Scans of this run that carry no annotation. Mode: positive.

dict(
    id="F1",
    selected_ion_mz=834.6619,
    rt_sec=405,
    mz=[125.000, 184.074, 184.962, 524.370, 550.327, 831.919],
    rel_int=[8, 100, 3, 6, 3, 23]
)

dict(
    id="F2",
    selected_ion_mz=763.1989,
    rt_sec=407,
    mz=[184.073, 185.076, 186.077, 748.580, 760.584],
    rel_int=[100, 33, 19, 6, 7]
)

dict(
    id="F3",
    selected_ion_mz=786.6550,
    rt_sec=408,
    mz=[86.098, 125.000, 184.073, 184.962, 522.354, 784.072],
    rel_int=[3, 7, 100, 4, 4, 19]
)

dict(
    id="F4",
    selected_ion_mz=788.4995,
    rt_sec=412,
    mz=[125.000, 184.073, 185.076, 186.078, 786.072],
    rel_int=[6, 100, 57, 32, 17]
)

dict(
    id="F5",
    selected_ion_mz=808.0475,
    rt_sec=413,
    mz=[184.074, 185.076, 786.599, 787.602, 788.604],
    rel_int=[48, 6, 80, 100, 34]
)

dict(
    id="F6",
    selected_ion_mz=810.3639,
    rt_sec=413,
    mz=[86.098, 125.000, 184.073, 184.850, 184.962, 185.070, 185.168, 524.370, 526.327, 807.996],
    rel_int=[4, 9, 100, 5, 7, 6, 4, 9, 4, 28]
)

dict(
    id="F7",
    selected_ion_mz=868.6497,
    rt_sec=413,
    mz=[184.073, 810.595, 868.644],
    rel_int=[12, 100, 25]
)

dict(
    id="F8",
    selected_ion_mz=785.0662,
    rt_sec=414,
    mz=[125.000, 184.072, 185.077, 186.077],
    rel_int=[5, 100, 12, 3]
)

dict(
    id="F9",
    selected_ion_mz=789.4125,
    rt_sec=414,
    mz=[184.073, 185.076, 186.077, 187.080, 774.595, 786.595, 787.068],
    rel_int=[100, 49, 33, 4, 4, 5, 8]
)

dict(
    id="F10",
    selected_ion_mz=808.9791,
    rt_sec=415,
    mz=[184.073, 185.076, 603.535, 625.512, 749.506, 750.513, 786.592, 787.599, 788.602, 789.606],
    rel_int=[100, 8, 6, 30, 36, 3, 40, 67, 57, 24]
)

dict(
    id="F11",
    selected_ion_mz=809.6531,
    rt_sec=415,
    mz=[184.073, 626.519, 750.509, 786.600, 791.636, 807.046, 809.646],
    rel_int=[37, 2, 2, 2, 2, 1, 100]
)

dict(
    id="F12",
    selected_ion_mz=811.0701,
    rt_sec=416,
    mz=[125.000, 184.073, 185.076, 807.992],
    rel_int=[6, 100, 8, 5]
)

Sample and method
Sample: run type: pooled QC; method: reversed phase LC-QTOF
Title: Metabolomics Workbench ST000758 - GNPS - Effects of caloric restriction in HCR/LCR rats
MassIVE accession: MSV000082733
